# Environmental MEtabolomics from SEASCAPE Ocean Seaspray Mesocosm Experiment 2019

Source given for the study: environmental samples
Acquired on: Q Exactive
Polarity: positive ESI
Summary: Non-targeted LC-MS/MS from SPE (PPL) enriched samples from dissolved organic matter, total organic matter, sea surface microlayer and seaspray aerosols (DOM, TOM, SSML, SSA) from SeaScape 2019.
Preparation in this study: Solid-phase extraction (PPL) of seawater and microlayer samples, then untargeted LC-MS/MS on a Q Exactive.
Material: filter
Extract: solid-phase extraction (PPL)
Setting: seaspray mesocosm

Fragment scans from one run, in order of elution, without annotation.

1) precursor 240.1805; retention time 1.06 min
Big peaks: [70.0509, 89.0598, 103.0392, 115.8793, 125.0258, 160.1720, 174.9184, 182.0787]
Mid-size peaks: [124.8908, 142.0922]

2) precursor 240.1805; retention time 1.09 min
Big peaks: [103.0385, 147.9506, 222.1482]
Mid-size peaks: [64.9774, 77.0920, 80.0848, 89.0589, 107.8988, 110.0595, 112.1522, 133.0866]

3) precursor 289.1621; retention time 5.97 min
Big peaks: [257.1356, 271.1512, 289.1619]

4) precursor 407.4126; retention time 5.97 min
Big peaks: [186.2216, 349.1833]
Small peaks: [90.8597, 247.0576]

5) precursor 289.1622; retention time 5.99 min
Big peaks: [271.1513, 289.1619]
Mid-size peaks: [257.1356]
Small peaks: [229.1215]

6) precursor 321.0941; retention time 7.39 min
Big peaks: [321.0937]
Small peaks: [56.9074, 62.0431, 66.8836, 95.0492, 95.0922, 109.1005, 128.0209, 131.9623, 187.7971, 188.0056, 205.0822, 219.8387, 250.0533, 288.1169]

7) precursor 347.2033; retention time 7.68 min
Big peaks: [315.1774, 329.1934, 347.2056]
Small peaks: [288.1715, 319.1900]

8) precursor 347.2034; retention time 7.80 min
Big peaks: [329.1932, 347.2053]
Mid-size peaks: [315.1773]
Small peaks: [288.1717, 319.1903]

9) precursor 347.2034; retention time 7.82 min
Big peaks: [329.1932, 347.2048]
Mid-size peaks: [315.1774]
Small peaks: [288.1721]

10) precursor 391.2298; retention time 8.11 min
Big peaks: [373.2193, 391.2299]
Mid-size peaks: [374.2227]

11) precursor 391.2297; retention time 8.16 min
Big peaks: [373.2195, 391.2301]
Mid-size peaks: [374.2229]

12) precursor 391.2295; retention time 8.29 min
Big peaks: [373.2194, 391.2300]
Mid-size peaks: [374.2228]

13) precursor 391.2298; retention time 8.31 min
Big peaks: [373.2200, 391.2306]
Mid-size peaks: [374.2234]

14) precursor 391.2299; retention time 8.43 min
Big peaks: [373.2196, 391.2302]
Mid-size peaks: [374.2230]

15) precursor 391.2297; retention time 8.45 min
Big peaks: [373.2196, 391.2303]
Mid-size peaks: [374.2231]

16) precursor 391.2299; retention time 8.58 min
Big peaks: [373.2192, 391.2299]
Mid-size peaks: [374.2227]
Small peaks: [149.0233]

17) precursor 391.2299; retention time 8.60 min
Big peaks: [373.2192, 391.2299]
Mid-size peaks: [374.2226]
Small peaks: [149.0230]

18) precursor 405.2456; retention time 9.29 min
Big peaks: [373.2192]
Mid-size peaks: [387.2347, 405.2454]
Small peaks: [347.1728]

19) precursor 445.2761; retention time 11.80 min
Big peaks: [445.2763]

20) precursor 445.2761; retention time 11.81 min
Big peaks: [445.2767]

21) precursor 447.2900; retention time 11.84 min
Big peaks: [447.2914]
Mid-size peaks: [446.2800]

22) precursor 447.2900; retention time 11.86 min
Big peaks: [447.2916]
Mid-size peaks: [446.2802]

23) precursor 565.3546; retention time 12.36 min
Big peaks: [547.3444, 565.3550]
Mid-size peaks: [548.3474]
Small peaks: [374.2233]

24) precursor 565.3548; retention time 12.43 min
Big peaks: [547.3446, 565.3554]
Mid-size peaks: [548.3480]

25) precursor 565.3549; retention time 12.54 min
Big peaks: [547.3448, 565.3556]
Mid-size peaks: [548.3482]

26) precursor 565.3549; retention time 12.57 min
Big peaks: [547.3444, 565.3553]
Mid-size peaks: [548.3482]
Small peaks: [374.2230]

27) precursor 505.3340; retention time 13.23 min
Big peaks: [505.3289]
Small peaks: [287.1460, 447.2930, 473.2718]

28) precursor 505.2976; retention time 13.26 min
Big peaks: [505.2992]
Small peaks: [287.1460, 447.2894, 473.2706]

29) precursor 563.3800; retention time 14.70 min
Big peaks: [563.3755]
Mid-size peaks: [562.3636]

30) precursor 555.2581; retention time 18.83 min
Big peaks: [149.0231, 217.0856]
Mid-size peaks: [69.0696, 199.0751, 235.0962, 253.1067, 383.1120]
Small peaks: [150.0265, 167.0337, 200.0786, 218.0889, 236.0999, 254.1100, 303.1588, 321.1696, 384.1157, 401.1226, 402.1261]

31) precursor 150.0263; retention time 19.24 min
Big peaks: [150.0266]
Mid-size peaks: [122.0315]
Small peaks: [66.0417, 99.0389, 112.0464, 121.0283]

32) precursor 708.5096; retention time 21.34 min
Big peaks: [495.2650]
Mid-size peaks: [439.2025, 551.3270]
Small peaks: [383.1390, 607.3867]

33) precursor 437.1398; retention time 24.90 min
Big peaks: [205.0519, 247.0989, 334.1672, 432.1343]
Mid-size peaks: [116.9716, 190.0156, 191.0363, 203.0364, 207.0312, 217.0521, 218.0597, 219.0674, 221.0468, 222.0550, 231.0676, 232.0753, 233.0829, 236.0701, 246.0915, 260.1067, 273.1146, 274.1223, 311.1512, 329.1616, 357.1831, 409.1183, 414.1237, 437.1396]
